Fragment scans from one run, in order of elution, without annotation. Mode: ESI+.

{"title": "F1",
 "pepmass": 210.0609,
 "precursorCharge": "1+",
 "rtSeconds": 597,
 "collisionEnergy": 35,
 "Mz": [192.881, 174.924],
 "RelativeIntensity": [100, 5]}

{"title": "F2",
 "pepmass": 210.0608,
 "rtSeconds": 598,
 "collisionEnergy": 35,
 "Mz": [192.916, 175.061],
 "RelativeIntensity": [100, 5]}

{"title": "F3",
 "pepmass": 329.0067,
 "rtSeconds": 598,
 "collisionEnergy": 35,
 "Mz": [311.054, 310.261, 305.895, 300.986, 288.049, 286.054, 284.983, 282.901, 268.924, 256.995, 253.052, 250.871, 239.171, 187.169, 176.960, 174.998, 99.024],
 "RelativeIntensity": [22, 4, 22, 4, 100, 17, 24, 14, 6, 6, 59, 28, 7, 7, 8, 18, 5]}

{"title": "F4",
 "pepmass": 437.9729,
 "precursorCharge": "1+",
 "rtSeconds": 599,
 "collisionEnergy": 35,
 "Mz": [420.012, 393.901],
 "RelativeIntensity": [8, 100]}

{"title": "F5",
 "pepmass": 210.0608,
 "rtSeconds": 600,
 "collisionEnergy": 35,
 "Mz": [192.925, 175.035],
 "RelativeIntensity": [100, 5]}

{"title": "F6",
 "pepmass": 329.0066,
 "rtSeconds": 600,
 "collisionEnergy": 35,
 "Mz": [322.238, 311.186, 310.260, 305.879, 287.979, 287.164, 286.059, 285.097, 283.199, 252.986, 250.892, 174.886],
 "RelativeIntensity": [5, 25, 12, 15, 100, 14, 16, 24, 18, 43, 27, 9]}

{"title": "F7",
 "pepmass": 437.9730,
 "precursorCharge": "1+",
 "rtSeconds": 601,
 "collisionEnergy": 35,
 "Mz": [419.881, 393.956],
 "RelativeIntensity": [7, 100]}

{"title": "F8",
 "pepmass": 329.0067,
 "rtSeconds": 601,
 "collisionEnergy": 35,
 "Mz": [311.017, 310.223, 301.027, 287.998, 286.089, 285.141, 283.258, 268.975, 253.064, 250.970, 239.095, 234.198, 231.216, 187.190, 177.049, 175.023, 99.072],
 "RelativeIntensity": [29, 15, 9, 100, 18, 38, 22, 4, 45, 45, 5, 7, 4, 5, 5, 16, 5]}

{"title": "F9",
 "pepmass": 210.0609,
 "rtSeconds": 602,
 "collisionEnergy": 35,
 "Mz": [192.879, 174.993],
 "RelativeIntensity": [100, 5]}

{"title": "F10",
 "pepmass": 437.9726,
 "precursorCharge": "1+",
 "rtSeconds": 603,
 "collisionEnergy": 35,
 "Mz": [419.953, 418.970, 393.936],
 "RelativeIntensity": [8, 4, 100]}

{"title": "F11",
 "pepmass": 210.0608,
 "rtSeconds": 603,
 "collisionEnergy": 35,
 "Mz": [192.922, 174.947],
 "RelativeIntensity": [100, 5]}

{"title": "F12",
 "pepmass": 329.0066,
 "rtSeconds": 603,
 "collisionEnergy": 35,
 "Mz": [311.036, 310.056, 307.954, 305.776, 298.750, 297.199, 287.937, 286.073, 285.165, 283.094, 252.963, 250.832, 249.136, 195.998, 178.188, 176.116, 174.992, 132.174],
 "RelativeIntensity": [37, 22, 14, 10, 12, 7, 77, 17, 27, 50, 67, 43, 8, 9, 100, 15, 13, 20]}

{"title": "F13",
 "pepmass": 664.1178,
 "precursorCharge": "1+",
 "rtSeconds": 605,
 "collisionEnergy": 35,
 "Mz": [541.989, 524.035, 428.139, 232.074],
 "RelativeIntensity": [94, 100, 6, 7]}

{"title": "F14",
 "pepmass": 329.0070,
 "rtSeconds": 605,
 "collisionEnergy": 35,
 "Mz": [311.108, 310.245, 305.761, 299.332, 292.944, 288.011, 285.748, 284.949, 283.116, 266.833, 252.959, 250.994, 232.872, 178.063, 177.025, 176.138, 175.050, 132.106],
 "RelativeIntensity": [37, 21, 15, 6, 7, 100, 9, 20, 20, 9, 54, 28, 8, 59, 8, 9, 23, 10]}

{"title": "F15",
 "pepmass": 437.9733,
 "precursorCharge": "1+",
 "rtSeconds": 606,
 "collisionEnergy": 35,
 "Mz": [419.934, 393.924],
 "RelativeIntensity": [6, 100]}

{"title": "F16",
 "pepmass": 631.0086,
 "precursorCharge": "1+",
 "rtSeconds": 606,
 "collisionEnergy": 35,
 "Mz": [438.990, 437.937, 420.959],
 "RelativeIntensity": [100, 12, 8]}

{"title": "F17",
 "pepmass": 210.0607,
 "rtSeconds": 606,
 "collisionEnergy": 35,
 "Mz": [192.936, 174.984],
 "RelativeIntensity": [100, 6]}

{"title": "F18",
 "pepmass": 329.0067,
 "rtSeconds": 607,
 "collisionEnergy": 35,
 "Mz": [311.168, 310.230, 305.919, 301.205, 287.914, 286.024, 285.112, 283.252, 265.224, 252.950, 250.962, 187.091, 176.999, 174.979],
 "RelativeIntensity": [26, 14, 14, 8, 100, 15, 16, 14, 5, 50, 36, 6, 5, 6]}

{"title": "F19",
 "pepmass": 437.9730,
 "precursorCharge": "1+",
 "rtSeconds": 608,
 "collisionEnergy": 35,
 "Mz": [419.956, 393.890],
 "RelativeIntensity": [5, 100]}

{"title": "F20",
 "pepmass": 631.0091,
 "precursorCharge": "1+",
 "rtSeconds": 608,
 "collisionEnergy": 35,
 "Mz": [438.960, 438.100, 420.937],
 "RelativeIntensity": [100, 15, 11]}

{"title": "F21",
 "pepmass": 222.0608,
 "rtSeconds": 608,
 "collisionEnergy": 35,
 "Mz": [204.979, 204.130, 186.837, 169.033, 152.174, 113.011],
 "RelativeIntensity": [15, 12, 100, 10, 5, 9]}

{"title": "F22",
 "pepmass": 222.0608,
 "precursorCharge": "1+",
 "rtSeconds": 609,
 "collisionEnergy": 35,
 "Mz": [204.930, 204.044, 186.845, 169.045, 152.176, 113.120],
 "RelativeIntensity": [13, 11, 100, 8, 4, 8]}

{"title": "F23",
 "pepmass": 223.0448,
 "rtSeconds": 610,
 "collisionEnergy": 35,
 "Mz": [208.927, 207.037, 204.948, 188.033, 187.109, 152.099],
 "RelativeIntensity": [8, 100, 4, 16, 5, 8]}

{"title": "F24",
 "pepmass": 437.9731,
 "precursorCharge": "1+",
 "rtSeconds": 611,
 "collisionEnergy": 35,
 "Mz": [419.951, 394.013],
 "RelativeIntensity": [6, 100]}

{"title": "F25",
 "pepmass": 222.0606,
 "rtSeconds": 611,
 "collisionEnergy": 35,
 "Mz": [204.849, 204.004, 186.850, 169.046, 113.099],
 "RelativeIntensity": [14, 10, 100, 8, 8]}

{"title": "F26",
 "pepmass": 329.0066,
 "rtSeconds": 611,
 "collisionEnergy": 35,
 "Mz": [320.260, 311.245, 310.199, 305.798, 287.929, 285.967, 284.900, 283.182, 269.254, 252.840, 251.024, 223.096, 187.185, 175.044],
 "RelativeIntensity": [4, 12, 5, 14, 100, 8, 19, 7, 6, 50, 23, 5, 10, 11]}

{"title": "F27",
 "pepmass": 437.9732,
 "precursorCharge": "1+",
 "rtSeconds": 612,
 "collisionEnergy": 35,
 "Mz": [420.028, 393.916],
 "RelativeIntensity": [7, 100]}

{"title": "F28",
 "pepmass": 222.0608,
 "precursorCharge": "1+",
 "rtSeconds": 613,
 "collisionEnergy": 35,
 "Mz": [204.875, 204.098, 186.839, 169.114, 113.108],
 "RelativeIntensity": [10, 11, 100, 9, 10]}

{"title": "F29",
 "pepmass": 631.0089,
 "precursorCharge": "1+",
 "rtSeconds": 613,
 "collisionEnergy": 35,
 "Mz": [439.022, 437.850, 421.007],
 "RelativeIntensity": [100, 13, 10]}

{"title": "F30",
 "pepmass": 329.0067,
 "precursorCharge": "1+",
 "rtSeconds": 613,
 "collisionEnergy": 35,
 "Mz": [310.978, 310.219, 305.837, 293.122, 287.989, 286.116, 285.137, 268.777, 253.013, 251.015, 187.153, 177.043, 174.918, 165.943],
 "RelativeIntensity": [14, 5, 14, 7, 100, 11, 12, 5, 53, 32, 7, 5, 5, 6]}

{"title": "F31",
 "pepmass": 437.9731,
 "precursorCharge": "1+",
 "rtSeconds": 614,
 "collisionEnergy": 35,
 "Mz": [419.953, 393.926],
 "RelativeIntensity": [7, 100]}

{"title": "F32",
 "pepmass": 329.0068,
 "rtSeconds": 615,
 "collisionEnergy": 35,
 "Mz": [311.162, 305.757, 292.913, 287.929, 286.233, 284.951, 283.224, 269.189, 265.201, 252.921, 250.993, 176.926, 174.952, 166.043],
 "RelativeIntensity": [17, 17, 6, 100, 7, 9, 8, 6, 5, 53, 22, 5, 7, 6]}

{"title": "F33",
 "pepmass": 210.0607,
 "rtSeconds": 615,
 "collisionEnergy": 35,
 "Mz": [192.898, 175.081],
 "RelativeIntensity": [100, 5]}

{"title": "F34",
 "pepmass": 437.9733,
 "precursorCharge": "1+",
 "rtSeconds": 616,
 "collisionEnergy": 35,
 "Mz": [419.952, 393.879],
 "RelativeIntensity": [7, 100]}

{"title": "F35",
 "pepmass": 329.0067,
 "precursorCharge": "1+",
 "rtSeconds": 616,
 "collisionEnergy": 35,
 "Mz": [311.101, 310.254, 305.831, 305.226, 301.030, 293.002, 287.989, 286.784, 286.044, 284.994, 269.169, 252.946, 251.003, 187.152, 177.012, 175.024],
 "RelativeIntensity": [24, 12, 20, 4, 5, 6, 100, 5, 15, 14, 5, 50, 35, 9, 5, 16]}

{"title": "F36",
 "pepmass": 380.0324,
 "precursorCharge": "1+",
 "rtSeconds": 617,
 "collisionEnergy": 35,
 "Mz": [312.002, 311.143],
 "RelativeIntensity": [100, 13]}

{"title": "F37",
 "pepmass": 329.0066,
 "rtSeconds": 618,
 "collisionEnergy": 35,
 "Mz": [311.001, 305.779, 301.013, 288.014, 286.060, 284.883, 283.141, 252.935, 250.887, 187.118, 175.069, 99.102],
 "RelativeIntensity": [25, 28, 6, 100, 8, 19, 14, 52, 19, 4, 6, 6]}

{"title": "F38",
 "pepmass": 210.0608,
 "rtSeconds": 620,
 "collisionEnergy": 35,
 "Mz": [192.864, 175.050],
 "RelativeIntensity": [100, 6]}

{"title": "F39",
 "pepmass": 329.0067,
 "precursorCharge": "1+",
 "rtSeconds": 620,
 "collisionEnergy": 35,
 "Mz": [311.007, 310.062, 287.931, 286.158, 285.105, 283.149, 267.099, 252.883, 250.936, 233.021, 217.176, 187.105, 174.976, 165.915],
 "RelativeIntensity": [11, 5, 100, 5, 7, 6, 5, 42, 18, 7, 6, 6, 7, 5]}

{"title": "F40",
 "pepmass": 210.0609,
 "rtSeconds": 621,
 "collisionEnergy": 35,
 "Mz": [192.864, 175.037],
 "RelativeIntensity": [100, 5]}

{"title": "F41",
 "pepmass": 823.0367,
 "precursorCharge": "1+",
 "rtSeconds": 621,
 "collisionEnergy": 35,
 "Mz": [778.546, 631.481, 533.017, 514.838, 445.913, 445.153],
 "RelativeIntensity": [70, 36, 79, 99, 100, 98]}

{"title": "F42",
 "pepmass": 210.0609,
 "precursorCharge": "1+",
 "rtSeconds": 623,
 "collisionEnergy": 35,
 "Mz": [192.923, 175.037],
 "RelativeIntensity": [100, 6]}

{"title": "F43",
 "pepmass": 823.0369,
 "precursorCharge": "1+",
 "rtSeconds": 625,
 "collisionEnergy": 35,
 "Mz": [805.633, 706.712, 618.540, 612.493, 510.339],
 "RelativeIntensity": [56, 100, 28, 48, 27]}

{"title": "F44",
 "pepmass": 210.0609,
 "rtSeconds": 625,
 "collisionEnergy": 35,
 "Mz": [192.894, 175.055],
 "RelativeIntensity": [100, 6]}

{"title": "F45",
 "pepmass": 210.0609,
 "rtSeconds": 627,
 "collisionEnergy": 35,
 "Mz": [192.934, 175.051],
 "RelativeIntensity": [100, 5]}

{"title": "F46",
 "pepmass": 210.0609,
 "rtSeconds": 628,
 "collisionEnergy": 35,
 "Mz": [192.883, 174.935],
 "RelativeIntensity": [100, 7]}

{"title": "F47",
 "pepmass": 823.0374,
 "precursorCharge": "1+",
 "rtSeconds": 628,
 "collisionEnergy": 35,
 "Mz": [805.017, 642.625, 612.785, 610.563],
 "RelativeIntensity": [49, 50, 100, 50]}

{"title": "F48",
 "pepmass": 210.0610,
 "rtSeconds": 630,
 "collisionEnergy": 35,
 "Mz": [192.890, 175.095],
 "RelativeIntensity": [100, 5]}

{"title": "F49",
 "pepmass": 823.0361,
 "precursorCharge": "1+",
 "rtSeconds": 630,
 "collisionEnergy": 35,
 "Mz": [732.831, 715.887, 701.294, 680.274, 629.966, 627.170, 542.410],
 "RelativeIntensity": [59, 57, 20, 16, 37, 74, 100]}

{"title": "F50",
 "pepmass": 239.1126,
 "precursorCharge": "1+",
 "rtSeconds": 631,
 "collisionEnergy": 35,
 "Mz": [220.962, 211.009, 203.056, 195.101, 194.079, 185.075, 162.996, 155.025, 144.959, 133.027, 85.038],
 "RelativeIntensity": [27, 12, 11, 7, 13, 4, 100, 5, 18, 4, 7]}

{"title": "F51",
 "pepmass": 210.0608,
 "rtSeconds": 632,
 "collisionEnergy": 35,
 "Mz": [192.909, 175.075],
 "RelativeIntensity": [100, 6]}

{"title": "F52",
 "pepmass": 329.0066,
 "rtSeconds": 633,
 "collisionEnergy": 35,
 "Mz": [311.088, 305.839, 301.028, 293.119, 288.043, 286.069, 284.928, 282.789, 252.916, 251.008, 217.131, 187.140, 175.103, 99.125],
 "RelativeIntensity": [20, 20, 7, 15, 100, 18, 23, 21, 44, 28, 7, 6, 13, 4]}

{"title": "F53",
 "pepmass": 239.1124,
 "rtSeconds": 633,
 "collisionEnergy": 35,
 "Mz": [224.099, 223.046, 221.785, 221.047, 216.202, 211.064, 202.952, 194.999, 194.075, 193.061, 169.120, 163.062, 161.201, 155.066, 151.172, 145.104, 133.035, 126.898],
 "RelativeIntensity": [16, 32, 9, 100, 51, 26, 27, 9, 59, 20, 12, 77, 15, 16, 27, 46, 12, 24]}

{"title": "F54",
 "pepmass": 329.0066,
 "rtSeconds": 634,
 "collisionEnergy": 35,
 "Mz": [311.224, 310.243, 305.964, 300.953, 293.066, 288.041, 286.086, 285.031, 283.159, 252.941, 251.017, 187.038, 177.214, 175.028, 129.120],
 "RelativeIntensity": [13, 5, 9, 4, 5, 100, 15, 19, 10, 64, 24, 9, 4, 10, 6]}

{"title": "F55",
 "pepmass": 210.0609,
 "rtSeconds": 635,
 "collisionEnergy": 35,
 "Mz": [192.909, 174.941],
 "RelativeIntensity": [100, 5]}

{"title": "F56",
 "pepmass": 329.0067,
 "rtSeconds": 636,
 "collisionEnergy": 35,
 "Mz": [319.672, 311.197, 305.698, 293.068, 288.015, 286.974, 286.069, 285.165, 282.959, 269.105, 255.245, 252.954, 250.940, 187.199, 177.093, 175.064, 99.126],
 "RelativeIntensity": [4, 12, 8, 6, 100, 4, 14, 11, 25, 5, 4, 62, 40, 14, 9, 11, 5]}

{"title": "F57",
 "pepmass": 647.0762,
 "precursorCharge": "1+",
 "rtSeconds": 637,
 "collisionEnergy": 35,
 "Mz": [455.002, 438.986, 438.291, 420.930],
 "RelativeIntensity": [55, 100, 7, 5]}

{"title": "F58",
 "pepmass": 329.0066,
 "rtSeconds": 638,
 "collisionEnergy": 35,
 "Mz": [311.260, 310.036, 305.844, 301.014, 298.988, 293.065, 287.876, 286.062, 284.958, 283.148, 268.817, 252.918, 251.079, 187.187, 174.959, 98.999],
 "RelativeIntensity": [15, 6, 16, 5, 6, 6, 100, 9, 13, 22, 11, 66, 28, 10, 11, 5]}

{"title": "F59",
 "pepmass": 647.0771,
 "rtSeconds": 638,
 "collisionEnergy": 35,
 "Mz": [614.009, 455.082, 439.053, 437.043, 421.070, 305.045],
 "RelativeIntensity": [5, 95, 100, 7, 12, 6]}

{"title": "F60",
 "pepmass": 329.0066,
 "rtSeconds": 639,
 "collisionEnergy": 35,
 "Mz": [312.234, 311.025, 305.889, 301.093, 293.091, 287.964, 285.991, 285.049, 283.119, 268.979, 267.130, 265.241, 252.900, 250.869, 239.121, 187.138, 177.102, 175.027],
 "RelativeIntensity": [5, 35, 15, 7, 11, 100, 16, 16, 18, 6, 5, 9, 85, 38, 5, 8, 9, 8]}

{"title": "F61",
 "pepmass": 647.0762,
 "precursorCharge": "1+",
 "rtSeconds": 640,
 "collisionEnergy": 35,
 "Mz": [583.189, 582.531, 501.425, 455.059, 438.996, 437.385, 436.512, 420.821],
 "RelativeIntensity": [7, 9, 7, 76, 100, 8, 5, 8]}

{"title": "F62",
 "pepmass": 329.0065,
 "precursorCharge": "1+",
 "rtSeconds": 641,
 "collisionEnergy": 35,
 "Mz": [320.260, 312.202, 310.814, 305.814, 293.161, 288.018, 286.158, 285.062, 284.195, 283.095, 269.013, 264.132, 252.834, 250.998, 187.135, 177.123, 175.059, 99.040],
 "RelativeIntensity": [5, 4, 23, 18, 9, 100, 18, 27, 8, 20, 13, 6, 62, 36, 7, 7, 6, 5]}

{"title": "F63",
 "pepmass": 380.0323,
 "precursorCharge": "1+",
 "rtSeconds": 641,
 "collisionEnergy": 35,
 "Mz": [311.910],
 "RelativeIntensity": [100]}

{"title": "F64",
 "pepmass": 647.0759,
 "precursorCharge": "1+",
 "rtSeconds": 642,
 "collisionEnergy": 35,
 "Mz": [633.527, 628.817, 605.440, 600.768, 534.739, 531.662, 527.537, 518.511, 499.102, 455.061, 439.048, 436.514, 420.958, 393.403, 199.095],
 "RelativeIntensity": [4, 9, 8, 9, 9, 9, 5, 5, 6, 100, 62, 9, 11, 6, 6]}

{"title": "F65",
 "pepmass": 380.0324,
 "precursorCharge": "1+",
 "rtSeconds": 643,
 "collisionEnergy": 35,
 "Mz": [311.902],
 "RelativeIntensity": [100]}

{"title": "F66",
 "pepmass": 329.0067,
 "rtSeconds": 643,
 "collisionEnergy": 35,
 "Mz": [311.112, 310.351, 305.820, 300.988, 287.939, 286.050, 285.060, 282.872, 268.986, 266.979, 252.867, 250.910, 245.161, 227.066, 187.218, 176.865, 175.023, 99.138],
 "RelativeIntensity": [26, 5, 9, 12, 100, 17, 24, 23, 7, 9, 73, 41, 4, 4, 7, 15, 17, 4]}

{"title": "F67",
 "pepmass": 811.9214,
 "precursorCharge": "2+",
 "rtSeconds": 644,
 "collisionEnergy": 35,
 "Mz": [1222.575, 1166.542, 1165.520, 1164.541, 1066.496, 802.499, 793.675, 788.557, 738.023, 737.419, 736.802, 728.217, 723.117, 680.433, 667.016, 666.248],
 "RelativeIntensity": [8, 6, 17, 8, 9, 5, 12, 27, 8, 32, 100, 5, 14, 60, 5, 12]}

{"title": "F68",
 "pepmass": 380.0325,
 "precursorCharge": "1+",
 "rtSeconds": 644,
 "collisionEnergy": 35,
 "Mz": [312.000, 311.222, 309.990],
 "RelativeIntensity": [100, 33, 6]}

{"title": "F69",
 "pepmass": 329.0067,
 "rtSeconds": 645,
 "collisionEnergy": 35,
 "Mz": [320.093, 310.938, 310.236, 305.683, 301.220, 299.153, 293.125, 287.946, 286.068, 285.062, 284.249, 283.061, 252.959, 250.944, 239.125, 187.223, 177.088, 174.914],
 "RelativeIntensity": [5, 33, 11, 21, 13, 5, 15, 100, 19, 30, 7, 22, 89, 63, 9, 9, 10, 22]}

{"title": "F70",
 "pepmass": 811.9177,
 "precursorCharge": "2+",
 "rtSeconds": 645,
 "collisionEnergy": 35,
 "Mz": [1223.576, 1222.524, 1166.576, 1165.548, 1164.563, 1066.541, 1065.602, 802.176, 793.696, 788.581, 737.508, 736.795, 723.038, 681.069, 680.314, 666.583],
 "RelativeIntensity": [4, 9, 6, 17, 8, 7, 6, 8, 11, 27, 41, 100, 18, 17, 46, 15]}

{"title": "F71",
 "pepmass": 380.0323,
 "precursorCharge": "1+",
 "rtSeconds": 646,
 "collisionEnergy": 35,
 "Mz": [311.905],
 "RelativeIntensity": [100]}

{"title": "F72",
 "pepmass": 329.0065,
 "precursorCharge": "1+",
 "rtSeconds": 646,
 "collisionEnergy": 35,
 "Mz": [310.894, 305.739, 301.798, 301.007, 297.063, 293.016, 287.958, 285.960, 284.964, 283.137, 269.168, 254.941, 252.887, 250.984, 232.737, 177.136, 174.964, 99.066],
 "RelativeIntensity": [16, 7, 5, 11, 8, 15, 100, 18, 16, 22, 11, 5, 87, 42, 12, 6, 9, 5]}

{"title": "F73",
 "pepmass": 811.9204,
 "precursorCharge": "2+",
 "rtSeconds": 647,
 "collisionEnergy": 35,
 "Mz": [1222.561, 1166.506, 1165.564, 1164.546, 1066.559, 802.224, 793.695, 789.085, 788.318, 738.100, 737.440, 736.798, 728.084, 723.596, 722.816, 680.996, 680.285, 666.248],
 "RelativeIntensity": [8, 10, 27, 9, 8, 14, 11, 18, 18, 15, 44, 100, 7, 8, 17, 26, 54, 12]}

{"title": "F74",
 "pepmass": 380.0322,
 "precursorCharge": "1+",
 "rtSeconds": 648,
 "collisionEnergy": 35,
 "Mz": [311.969],
 "RelativeIntensity": [100]}

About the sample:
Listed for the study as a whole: Allium tuberosum, Allium fistulosum x Allium tuberosum, Allium fistulosum, blank sample
MS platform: LTQ-FT (Thermo Fisher Scientific)
Sample: organism: Allium tuberosum; cultivar: Kinumidori; tissue: leaf
Title: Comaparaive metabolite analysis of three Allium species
